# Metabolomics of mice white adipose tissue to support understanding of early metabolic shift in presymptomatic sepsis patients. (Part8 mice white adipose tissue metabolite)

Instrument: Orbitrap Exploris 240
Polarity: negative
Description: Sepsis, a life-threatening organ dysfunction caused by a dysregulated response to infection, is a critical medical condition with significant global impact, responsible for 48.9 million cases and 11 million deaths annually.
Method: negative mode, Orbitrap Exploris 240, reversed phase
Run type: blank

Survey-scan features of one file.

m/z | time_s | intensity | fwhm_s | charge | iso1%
347.832 | 2 | 1.3e5 | 5 | - | -
145.931 | 2 | 2.4e6 | 18 | - | -
221.947 | 2 | 1.6e6 | 8 | 1 | 5
177.957 | 2 | 8.0e5 | 8 | - | -
143.935 | 2 | 1.7e5 | 62 | - | -
102.949 | 3 | 6.8e5 | 15 | - | -
304.869 | 3 | 2.3e5 | 16 | - | -
348.859 | 3 | 2.0e5 | 57 | - | -
182.897 | 3 | 1.4e5 | 13 | - | -
465.787 | 3 | 1.3e5 | 8 | - | -
146.939 | 4 | 1.9e6 | 15 | - | -
190.928 | 4 | 1.3e6 | 14 | - | -
136.910 | 6 | 2.3e5 | 15 | - | -
307.856 | 6 | 1.8e5 | 61 | - | -
170.871 | 6 | 1.8e5 | 19 | - | -
98.907 | 7 | 3.0e5 | 15 | - | -
132.868 | 10 | 1.8e6 | 23 | - | -
136.863 | 11 | 5.8e5 | 23 | - | -
134.865 | 13 | 1.8e6 | 20 | - | -
155.874 | 13 | 7.8e5 | 28 | - | -
232.764 | 14 | 2.8e5 | 14 | - | -
234.761 | 14 | 2.0e5 | 16 | - | -
159.869 | 14 | 1.2e5 | 27 | - | -
230.766 | 14 | 1.9e5 | 14 | - | -
157.872 | 15 | 5.2e5 | 25 | - | -
112.986 | 20 | 3.2e5 | 9 | - | -
154.947 | 20 | 1.6e5 | 45 | - | -
344.866 | 21 | 1.4e5 | 43 | 1 | 19
198.936 | 22 | 1.0e6 | 50 | - | -
170.941 | 24 | 2.9e5 | 48 | - | -
123.902 | 24 | 1.5e5 | 26 | - | -
112.986 | 24 | 3.2e5 | 4 | - | -
123.902 | 29 | 1.7e5 | 7 | - | -
179.936 | 38 | 1.6e5 | 57 | - | -
233.931 | 39 | 1.4e5 | 65 | - | -
135.902 | 40 | 2.0e6 | 57 | - | -
197.902 | 40 | 6.5e5 | 52 | - | -
133.907 | 40 | 1.4e5 | 57 | - | -
100.934 | 42 | 6.9e5 | 3 | - | -
129.936 | 42 | 4.9e5 | 7 | - | -
119.907 | 42 | 1.7e5 | 3 | - | -
137.899 | 43 | 6.4e5 | 57 | - | -
199.899 | 44 | 2.4e5 | 55 | - | -
153.913 | 46 | 1.9e5 | 54 | - | -
112.986 | 47 | 3.9e5 | 6 | 1 | 4
238.875 | 49 | 1.2e5 | 45 | - | -
225.897 | 49 | 2.3e6 | 55 | - | -
227.894 | 49 | 7.3e5 | 54 | 1 | 4
123.902 | 49 | 1.8e5 | 22 | - | -
223.902 | 52 | 1.5e5 | 52 | - | -
123.902 | 58 | 1.8e5 | 10 | - | -
235.926 | 61 | 2.0e6 | 66 | - | -
145.931 | 61 | 1.8e6 | 8 | - | -
207.931 | 61 | 7.9e5 | 57 | - | -
320.886 | 61 | 2.0e5 | 5 | - | -
174.956 | 61 | 2.0e6 | 4 | 1 | 4
129.936 | 61 | 5.5e5 | 6 | 1 | 5
146.961 | 61 | 4.2e5 | 3 | - | -
173.926 | 61 | 2.3e5 | 6 | - | -
85.947 | 61 | 1.7e5 | 3 | - | -
119.908 | 61 | 1.6e5 | 3 | - | -
304.914 | 61 | 1.5e5 | 3 | - | -
100.934 | 64 | 6.1e5 | 3 | - | -
116.929 | 64 | 2.9e5 | 20 | - | -
144.923 | 64 | 1.6e5 | 3 | - | -
112.986 | 65 | 5.7e5 | 5 | - | -
143.884 | 67 | 1.8e5 | 11 | - | -
197.808 | 67 | 1.5e7 | 3 | 1 | 2
195.811 | 67 | 1.3e7 | 3 | - | -
207.837 | 67 | 5.9e6 | 4 | 1 | 2
205.840 | 67 | 5.8e6 | 4 | - | -
161.850 | 67 | 2.3e6 | 4 | 1 | 4
201.802 | 67 | 1.4e6 | 3 | - | -
162.839 | 67 | 1.3e6 | 3 | 1 | 4
160.842 | 67 | 1.3e6 | 3 | - | -
193.816 | 67 | 7.1e5 | 3 | - | -
165.844 | 67 | 7.1e5 | 4 | - | -
179.842 | 67 | 3.9e5 | 4 | - | -
257.819 | 67 | 3.6e5 | 4 | - | -
203.844 | 67 | 3.5e5 | 4 | - | -
220.814 | 67 | 3.5e5 | 3 | - | -
218.817 | 67 | 3.5e5 | 3 | - | -
177.845 | 67 | 3.5e5 | 4 | - | -
211.831 | 67 | 2.3e5 | 4 | - | -
159.855 | 67 | 1.5e5 | 4 | - | -
273.827 | 67 | 1.4e5 | 3 | - | -
206.840 | 67 | 1.3e5 | 4 | - | -
181.839 | 67 | 1.2e5 | 4 | - | -
125.873 | 68 | 3.4e6 | 7 | 1 | 2
219.845 | 68 | 4.7e5 | 5 | - | -
255.822 | 68 | 4.5e5 | 4 | - | -
129.867 | 68 | 3.1e5 | 7 | - | -
221.843 | 68 | 3.1e5 | 5 | - | -
241.758 | 68 | 2.9e5 | 2 | - | -
189.871 | 68 | 2.6e5 | 11 | - | -
123.878 | 68 | 2.0e5 | 8 | - | -
259.817 | 68 | 1.5e5 | 4 | - | -
228.846 | 68 | 1.4e5 | 5 | - | -
215.869 | 69 | 3.1e6 | 11 | 1 | 2
187.874 | 69 | 3.7e5 | 10 | - | -
219.863 | 69 | 3.2e5 | 11 | - | -
178.815 | 69 | 2.0e5 | 3 | - | -
251.787 | 69 | 2.0e5 | 3 | - | -
213.873 | 69 | 2.0e5 | 8 | - | -
176.817 | 69 | 1.4e5 | 3 | - | -
145.881 | 69 | 1.3e5 | 9 | - | -
123.902 | 70 | 1.5e5 | 4 | - | -
135.902 | 71 | 1.8e6 | 3 | - | -
197.902 | 72 | 6.6e5 | 172 | - | -
100.934 | 72 | 3.8e5 | 7 | - | -
129.936 | 72 | 2.7e5 | 11 | - | -
252.916 | 72 | 2.2e5 | 4 | - | -
242.887 | 72 | 2.0e5 | 4 | - | -
153.913 | 72 | 1.8e5 | 172 | - | -
144.923 | 72 | 1.4e5 | 8 | 1 | 8
145.931 | 73 | 1.8e6 | 13 | - | -
151.077 | 73 | 4.9e5 | 4 | 1 | 5
135.902 | 76 | 1.8e6 | 5 | - | -
112.986 | 79 | 5.1e5 | 13 | - | -
135.902 | 82 | 2.1e6 | 10 | - | -
116.929 | 82 | 2.6e5 | 5 | - | -
179.936 | 82 | 1.6e5 | 199 | - | -
178.978 | 84 | 1.3e6 | 82 | 1 | 4
206.973 | 84 | 1.1e6 | 56 | 1 | 4
134.865 | 84 | 8.9e5 | 5 | - | -
215.160 | 84 | 7.3e5 | 3 | 1 | 8
155.874 | 84 | 4.4e5 | 10 | - | -
68.996 | 84 | 4.4e5 | 18 | - | -
152.120 | 84 | 3.6e5 | 3 | 1 | 6
157.872 | 84 | 3.2e5 | 8 | - | -
160.842 | 84 | 2.9e5 | 5 | - | -
136.910 | 84 | 2.7e5 | 5 | - | -
162.839 | 84 | 2.7e5 | 5 | - | -
126.881 | 84 | 2.0e5 | 5 | - | -
239.903 | 84 | 1.8e5 | 63 | - | -
170.871 | 84 | 1.7e5 | 7 | - | -
134.988 | 84 | 1.4e5 | 69 | - | -
128.878 | 84 | 1.3e5 | 5 | - | -
256.955 | 84 | 1.2e5 | 7 | - | -
132.868 | 84 | 1.0e6 | 5 | - | -
112.986 | 84 | 7.8e5 | 7 | - | -
136.863 | 84 | 3.0e5 | 5 | - | -
237.924 | 86 | 1.7e5 | 3 | - | -
100.934 | 92 | 1.3e5 | 4 | - | -
235.926 | 93 | 4.3e6 | 25 | 1 | 5
225.897 | 93 | 3.9e6 | 153 | 1 | 3
145.931 | 93 | 3.4e6 | 25 | 1 | 2
135.902 | 93 | 3.0e6 | 9 | 1 | 1
207.931 | 93 | 9.6e5 | 197 | - | -
129.936 | 93 | 4.9e5 | 3 | - | -
101.941 | 93 | 2.9e5 | 23 | 1 | 5
116.929 | 93 | 2.8e5 | 15 | - | -
123.902 | 93 | 2.6e5 | 27 | - | -
163.941 | 93 | 2.5e5 | 196 | - | -
223.902 | 93 | 2.4e5 | 28 | - | -
233.931 | 93 | 2.4e5 | 26 | 1 | 6
143.935 | 93 | 2.2e5 | 4 | - | -
173.926 | 93 | 2.2e5 | 3 | - | -
144.923 | 93 | 2.0e5 | 3 | - | -
352.853 | 93 | 1.9e5 | 4 | - | -
248.904 | 93 | 1.8e5 | 5 | - | -
303.913 | 93 | 1.6e5 | 7 | - | -
85.947 | 93 | 1.6e5 | 3 | - | -
252.916 | 93 | 1.5e5 | 9 | - | -
463.794 | 93 | 1.3e5 | 7 | - | -
315.864 | 93 | 1.3e5 | 4 | - | -
91.912 | 93 | 1.3e5 | 157 | - | -
656.715 | 93 | 1.2e5 | 27 | - | -
123.878 | 93 | 1.2e5 | 35 | - | -
215.869 | 94 | 2.3e6 | 154 | 1 | 2
125.873 | 94 | 1.9e6 | 14 | - | -
127.870 | 94 | 1.2e6 | 19 | - | -
129.867 | 94 | 2.0e5 | 154 | - | -
238.875 | 94 | 1.8e5 | 153 | - | -
133.907 | 94 | 1.7e5 | 155 | - | -
293.885 | 94 | 1.4e5 | 145 | - | -
112.986 | 95 | 6.5e5 | 11 | - | -
89.024 | 95 | 2.8e5 | 26 | - | -
116.928 | 103 | 2.0e5 | 7 | - | -
135.902 | 104 | 1.8e6 | 7 | - | -
135.902 | 106 | 1.9e6 | 14 | - | -
125.873 | 106 | 1.8e6 | 20 | - | -
112.986 | 112 | 6.0e5 | 10 | - | -
112.986 | 115 | 6.7e5 | 5 | - | -
68.996 | 117 | 3.6e5 | 57 | - | -
112.986 | 120 | 5.8e5 | 18 | - | -
135.902 | 122 | 1.6e6 | 6 | - | -
116.929 | 125 | 2.1e5 | 17 | - | -
89.024 | 126 | 3.0e5 | 27 | 1 | 4
125.873 | 128 | 1.7e6 | 7 | - | -
100.934 | 128 | 9.4e5 | 3 | - | -
129.936 | 128 | 5.2e5 | 5 | - | -
116.928 | 128 | 3.0e5 | 9 | - | -
144.923 | 128 | 2.4e5 | 5 | - | -
119.908 | 128 | 1.6e5 | 3 | - | -
102.949 | 130 | 2.6e5 | 7 | - | -
199.899 | 131 | 2.1e5 | 172 | - | -
143.884 | 132 | 1.2e5 | 153 | - | -
189.871 | 133 | 1.9e5 | 153 | - | -
127.870 | 134 | 1.2e6 | 50 | - | -
207.837 | 134 | 7.4e5 | 153 | - | -
187.874 | 134 | 2.3e5 | 154 | - | -
205.840 | 134 | 6.8e5 | 153 | - | -
163.847 | 134 | 2.8e5 | 153 | - | -
112.986 | 137 | 5.1e5 | 9 | - | -
135.902 | 138 | 1.8e6 | 17 | - | -
125.873 | 139 | 1.8e6 | 11 | 1 | 3
116.929 | 142 | 2.7e5 | 19 | - | -
135.902 | 144 | 1.8e6 | 7 | - | -
125.873 | 144 | 1.7e6 | 7 | - | -
112.986 | 148 | 5.2e5 | 19 | - | -
102.949 | 149 | 2.6e5 | 18 | - | -
100.934 | 152 | 5.9e5 | 6 | - | -
116.928 | 152 | 2.7e5 | 5 | - | -
125.873 | 153 | 1.8e6 | 5 | - | -
213.873 | 154 | 1.4e5 | 154 | - | -
209.834 | 155 | 2.3e5 | 144 | - | -
89.024 | 155 | 2.1e5 | 8 | - | -
116.928 | 158 | 2.5e5 | 6 | - | -
89.024 | 161 | 2.2e5 | 5 | 1 | 5
135.902 | 162 | 1.8e6 | 15 | - | -
125.873 | 162 | 1.8e6 | 31 | - | -
127.870 | 162 | 1.1e6 | 40 | - | -
100.934 | 162 | 5.2e5 | 5 | - | -
85.947 | 162 | 1.3e5 | 9 | - | -
161.850 | 163 | 2.8e5 | 153 | - | -
89.024 | 166 | 2.3e5 | 19 | - | -
116.928 | 173 | 2.4e5 | 11 | - | -
68.996 | 174 | 3.0e5 | 28 | - | -
112.986 | 174 | 5.4e5 | 16 | - | -
135.902 | 175 | 1.8e6 | 12 | - | -
102.949 | 179 | 2.6e5 | 16 | - | -
134.865 | 180 | 2.4e5 | 33 | - | -
135.902 | 182 | 1.9e6 | 12 | - | -
116.929 | 182 | 2.6e5 | 15 | - | -
112.986 | 185 | 5.4e5 | 7 | - | -
112.986 | 189 | 5.4e5 | 10 | - | -
135.902 | 192 | 1.8e6 | 5 | - | -
125.873 | 192 | 1.6e6 | 8 | - | -
102.949 | 194 | 2.5e5 | 6 | - | -
89.024 | 194 | 2.2e5 | 8 | - | -
135.902 | 195 | 1.8e6 | 5 | - | -
116.929 | 195 | 2.4e5 | 19 | - | -
125.873 | 196 | 1.7e6 | 5 | - | -
127.870 | 196 | 1.1e6 | 14 | - | -
132.868 | 198 | 2.9e5 | 7 | - | -
68.996 | 199 | 2.6e5 | 4 | - | -
125.873 | 203 | 1.7e6 | 5 | - | -
112.986 | 204 | 5.2e5 | 12 | - | -
135.902 | 205 | 1.8e6 | 5 | - | -
137.899 | 205 | 5.5e5 | 9 | - | -
125.873 | 207 | 1.7e6 | 4 | - | -
89.024 | 209 | 2.3e5 | 3 | - | -
125.873 | 210 | 1.6e6 | 6 | - | -
127.870 | 210 | 1.0e6 | 6 | - | -
116.928 | 210 | 2.7e5 | 8 | - | -
100.934 | 210 | 8.6e5 | 3 | - | -
129.936 | 210 | 4.7e5 | 12 | - | -
144.923 | 210 | 2.2e5 | 4 | - | -
173.926 | 210 | 2.1e5 | 12 | - | -
119.908 | 210 | 1.8e5 | 3 | - | -
85.946 | 210 | 1.4e5 | 4 | - | -
102.949 | 211 | 2.4e5 | 8 | - | -
89.024 | 216 | 2.2e5 | 6 | - | -
112.986 | 218 | 5.2e5 | 11 | - | -
102.949 | 218 | 2.4e5 | 5 | - | -
68.996 | 220 | 2.7e5 | 4 | - | -
102.949 | 226 | 2.5e5 | 8 | - | -
137.899 | 228 | 5.6e5 | 25 | - | -
102.949 | 230 | 2.6e5 | 5 | - | -
68.996 | 234 | 2.9e5 | 9 | - | -
135.902 | 235 | 1.8e6 | 4 | - | -
125.873 | 235 | 1.5e6 | 4 | - | -
137.899 | 236 | 5.8e5 | 11 | - | -
125.873 | 238 | 1.4e6 | 4 | - | -
135.902 | 239 | 1.8e6 | 8 | - | -
134.865 | 239 | 3.2e5 | 16 | - | -
112.986 | 240 | 9.3e5 | 17 | - | -
353.060 | 240 | 2.0e5 | 6 | 1 | 26
399.065 | 240 | 1.3e5 | 6 | - | -
265.015 | 240 | 1.3e5 | 6 | - | -
68.996 | 241 | 5.7e5 | 8 | - | -
102.949 | 241 | 3.0e5 | 3 | - | -
160.842 | 241 | 2.2e5 | 7 | - | -
448.212 | 241 | 1.6e5 | 4 | 1 | 16
277.041 | 241 | 1.5e5 | 6 | - | -
606.944 | 241 | 1.4e5 | 6 | 1 | 26
380.224 | 242 | 2.2e6 | 4 | 1 | 16
285.073 | 242 | 2.1e6 | 6 | - | -
426.230 | 242 | 1.3e6 | 4 | 1 | 17
379.218 | 242 | 6.2e5 | 3 | - | -
286.081 | 242 | 5.9e5 | 4 | 1 | 6
275.044 | 242 | 4.6e5 | 6 | - | -
241.083 | 242 | 4.5e5 | 4 | - | -
425.224 | 242 | 3.6e5 | 3 | - | -
494.218 | 242 | 3.5e5 | 4 | 1 | 19
521.382 | 242 | 3.3e5 | 3 | 1 | 23
336.235 | 242 | 3.2e5 | 4 | 1 | 14
331.078 | 242 | 3.0e5 | 6 | 1 | 11
276.052 | 242 | 3.0e5 | 4 | 1 | 9
89.024 | 242 | 2.3e5 | 33 | - | -
370.196 | 242 | 2.2e5 | 4 | 1 | 16
444.011 | 242 | 2.2e5 | 6 | 1 | 26
294.088 | 242 | 1.8e5 | 4 | 1 | 11
136.910 | 242 | 1.7e5 | 8 | - | -
126.881 | 242 | 1.6e5 | 7 | - | -
378.229 | 242 | 1.6e5 | 4 | - | -
231.054 | 242 | 1.5e5 | 4 | - | -
283.077 | 242 | 1.3e5 | 5 | - | -
520.375 | 242 | 1.2e5 | 3 | - | -
284.066 | 242 | 3.4e5 | 5 | - | -
378.212 | 242 | 1.3e5 | 3 | - | -
162.839 | 243 | 2.1e5 | 10 | - | -
135.902 | 245 | 1.9e6 | 4 | - | -
199.899 | 248 | 2.0e5 | 69 | - | -
125.873 | 248 | 1.7e6 | 6 | - | -
100.934 | 248 | 3.5e5 | 5 | - | -
129.936 | 248 | 2.7e5 | 9 | - | -
187.874 | 248 | 1.8e5 | 15 | - | -
116.929 | 249 | 2.4e5 | 11 | - | -
219.863 | 249 | 2.2e5 | 86 | - | -
129.867 | 249 | 1.7e5 | 14 | - | -
123.902 | 250 | 2.1e5 | 173 | - | -
225.897 | 251 | 2.8e6 | 87 | 1 | 3
135.902 | 251 | 2.3e6 | 7 | - | -
125.873 | 251 | 1.7e6 | 6 | 1 | 3
197.902 | 251 | 5.6e5 | 77 | 1 | 3
223.902 | 251 | 1.6e5 | 41 | - | -
248.904 | 251 | 1.3e5 | 86 | - | -
137.899 | 252 | 6.9e5 | 12 | - | -
465.787 | 252 | 1.5e5 | 22 | 1 | 30
656.715 | 253 | 1.6e5 | 11 | 1 | 39
511.793 | 253 | 1.6e5 | 21 | - | -
89.024 | 254 | 2.7e5 | 27 | - | -
307.856 | 254 | 2.3e5 | 84 | - | -
135.902 | 256 | 2.0e6 | 28 | - | -
303.913 | 256 | 1.2e5 | 41 | - | -
112.986 | 257 | 7.7e5 | 12 | - | -
134.865 | 258 | 3.2e5 | 81 | - | -
132.868 | 259 | 4.2e5 | 147 | - | -
215.869 | 263 | 2.1e6 | 86 | - | -
125.873 | 263 | 1.7e6 | 28 | - | -
217.866 | 263 | 1.3e6 | 86 | - | -
127.870 | 263 | 1.2e6 | 87 | 1 | 2
137.036 | 263 | 1.9e5 | 4 | - | -
238.875 | 263 | 1.6e5 | 85 | - | -
293.885 | 263 | 1.5e5 | 85 | - | -
213.873 | 263 | 1.3e5 | 86 | - | -
209.834 | 264 | 2.3e5 | 75 | - | -
68.996 | 268 | 4.4e5 | 26 | - | -
237.934 | 271 | 1.4e5 | 4 | 1 | 11
227.905 | 271 | 1.3e5 | 3 | - | -
112.986 | 275 | 8.3e5 | 19 | - | -
112.986 | 280 | 8.2e5 | 7 | - | -
129.867 | 281 | 1.7e5 | 28 | - | -
116.929 | 281 | 1.6e5 | 18 | - | -
89.024 | 283 | 2.6e5 | 41 | - | -
68.996 | 287 | 4.9e5 | 27 | - | -
125.873 | 294 | 1.9e6 | 47 | - | -
123.902 | 299 | 1.9e5 | 44 | - | -
68.996 | 305 | 5.1e5 | 8 | - | -
136.863 | 305 | 1.4e5 | 69 | - | -
135.902 | 307 | 2.0e6 | 47 | 1 | 1
205.840 | 311 | 6.6e5 | 75 | - | -
207.837 | 311 | 6.6e5 | 85 | - | -
163.847 | 312 | 2.9e5 | 72 | - | -
229.874 | 313 | 2.9e5 | 79 | - | -
221.842 | 313 | 1.7e5 | 74 | - | -
148.879 | 319 | 1.2e5 | 87 | - | -
219.845 | 320 | 2.8e5 | 74 | - | -
201.889 | 323 | 1.4e5 | 38 | - | -
123.878 | 323 | 1.3e5 | 85 | - | -
170.833 | 325 | 1.2e5 | 55 | - | -
100.934 | 326 | 6.8e5 | 3 | - | -
129.936 | 326 | 4.1e5 | 3 | - | -
211.918 | 326 | 3.8e5 | 44 | - | -
161.850 | 326 | 2.8e5 | 86 | - | -
144.923 | 326 | 2.3e5 | 3 | - | -
173.926 | 326 | 1.9e5 | 7 | - | -
167.928 | 326 | 1.9e5 | 41 | - | -
116.929 | 326 | 1.8e5 | 53 | - | -
129.867 | 326 | 1.7e5 | 30 | - | -
119.908 | 326 | 1.4e5 | 3 | - | -
136.910 | 328 | 2.1e5 | 50 | - | -
336.859 | 329 | 3.4e5 | 36 | 1 | 10
180.900 | 329 | 2.9e5 | 67 | - | -
326.830 | 329 | 1.8e5 | 19 | - | -
221.947 | 329 | 4.6e5 | 45 | - | -
177.957 | 329 | 2.4e5 | 46 | - | -
317.044 | 331 | 2.6e6 | 5 | - | -
273.055 | 331 | 8.0e5 | 4 | - | -
363.050 | 331 | 2.7e5 | 5 | - | -
315.049 | 331 | 1.7e5 | 4 | - | -
548.132 | 331 | 1.4e5 | 4 | - | -
444.168 | 331 | 8.2e6 | 3 | 1 | 32
490.174 | 331 | 4.9e6 | 3 | 1 | 22
617.297 | 331 | 4.5e6 | 3 | 1 | 27
172.122 | 331 | 3.9e6 | 3 | 1 | 9
231.932 | 331 | 3.0e6 | 3 | - | -
744.421 | 331 | 2.4e6 | 2 | - | -
